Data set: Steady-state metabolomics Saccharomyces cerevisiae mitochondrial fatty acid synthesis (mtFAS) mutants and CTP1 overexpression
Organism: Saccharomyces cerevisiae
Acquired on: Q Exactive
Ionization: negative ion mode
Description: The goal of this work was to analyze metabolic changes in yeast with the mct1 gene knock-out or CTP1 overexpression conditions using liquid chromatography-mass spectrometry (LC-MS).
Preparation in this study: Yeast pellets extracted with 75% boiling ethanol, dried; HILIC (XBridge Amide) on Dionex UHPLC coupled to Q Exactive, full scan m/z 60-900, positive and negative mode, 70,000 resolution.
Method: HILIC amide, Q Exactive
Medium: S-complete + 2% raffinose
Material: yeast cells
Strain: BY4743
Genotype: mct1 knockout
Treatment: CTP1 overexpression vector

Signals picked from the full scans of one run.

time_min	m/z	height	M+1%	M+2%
8.46	199.038	2.6e6	-	-
8.46	143.035	1.7e6	-	-
8.46	114.061	1.9e6	-	-
8.51	111.020	1.8e6	-	-
8.52	179.056	9.5e6	-	-
8.53	368.125	1.6e6	-	-
8.53	369.121	6.1e6	-	-
8.56	111.020	1.6e6	-	-
8.57	366.109	3.5e6	-	-
8.57	190.051	1.9e6	-	-
8.57	111.020	1.6e6	-	-
8.57	113.025	3.2e6	-	-
8.58	106.041	6.3e6	-	-
8.58	109.041	1.4e6	-	-
8.60	205.083	3.7e6	-	-
8.60	334.070	2.3e6	-	-
8.62	106.041	4.6e6	6	-
8.65	253.093	1.4e6	11	-
8.65	174.077	1.3e6	11	-
8.68	255.055	1.6e6	9	-
8.70	101.025	4.6e6	5	-
8.70	145.015	3.3e6	7	-
8.74	106.041	4.6e6	6	-
8.89	106.041	5.8e6	6	-
8.89	113.036	2.0e6	5	-
8.90	131.047	7.1e6	5	-
8.90	174.052	2.0e6	6	5
8.98	115.004	2.4e6	-	-
9.02	488.178	1.6e6	-	-
9.02	352.064	1.5e6	-	-
9.16	99.009	4.2e6	-	-
9.17	106.041	5.2e6	6	-
9.25	73.032	2.9e6	-	-
9.25	178.051	1.5e6	-	-
9.26	361.089	1.7e6	-	-
9.27	334.070	1.4e6	-	-
9.28	99.009	4.9e6	-	-
9.35	257.028	1.3e6	12	-
9.39	73.032	3.3e6	-	-
9.41	73.032	3.1e6	-	-
9.47	73.032	2.8e6	-	-
9.50	381.072	1.3e6	-	-
9.52	586.096	7.1e6	20	5
9.55	115.921	1.7e6	-	-
9.60	128.036	1.5e6	-	-
9.60	132.057	1.4e6	-	-
9.60	130.041	1.3e6	-	-
9.61	99.009	6.2e6	5	-
9.61	216.945	4.5e6	-	-
9.61	136.892	3.8e6	-	-
9.61	404.105	2.1e6	-	-
9.62	377.086	1.2e6	18	-
9.64	89.044	2.9e6	-	-
9.64	128.036	1.6e6	-	-
9.64	459.138	1.6e6	-	-
9.65	128.036	1.8e6	-	-
9.66	187.115	2.5e6	-	-
9.66	116.036	1.8e6	-	-
9.69	106.041	7.0e6	6	-
9.70	187.115	2.9e6	10	-
9.70	128.036	2.0e6	-	-
9.70	135.895	1.5e6	-	-
9.71	115.921	3.8e6	-	-
9.72	188.057	3.8e6	-	-
9.72	128.036	2.1e6	-	-
9.72	145.099	1.7e6	9	-
9.72	272.086	1.6e6	10	-
9.74	117.022	2.5e6	7	-
9.74	175.061	5.1e6	9	-
9.75	116.036	3.0e6	6	-
9.75	114.056	2.3e6	-	-
9.76	233.008	1.5e6	7	-
9.77	486.209	1.4e6	24	-
9.78	199.070	2.1e6	-	-
9.80	178.051	6.3e6	-	-
9.80	298.093	1.8e6	-	-
9.81	106.041	6.7e6	5	-
9.81	334.070	5.7e6	14	33
9.81	128.036	1.7e6	-	-
9.84	307.123	2.5e6	17	-
9.86	361.089	5.3e6	-	-
9.87	114.056	2.0e6	-	-
9.88	72.009	3.3e6	-	-
9.91	417.152	3.6e6	-	-
9.92	118.054	2.7e6	-	-
9.95	88.043	4.3e6	-	-
9.95	184.955	1.3e6	-	-
9.96	106.041	4.0e6	-	-
9.97	118.055	2.9e6	-	-
9.97	130.023	1.9e6	-	-
9.98	195.051	5.6e6	-	-
9.98	115.921	5.2e6	-	-
9.98	274.074	1.4e6	-	-
9.99	88.043	3.1e6	-	-
9.99	101.025	2.8e6	-	-
9.99	103.040	1.8e6	-	-
10.00	72.009	9.7e6	-	-
10.02	106.041	4.0e6	6	-
10.02	132.868	1.9e6	-	-
10.02	85.030	2.6e6	-	-
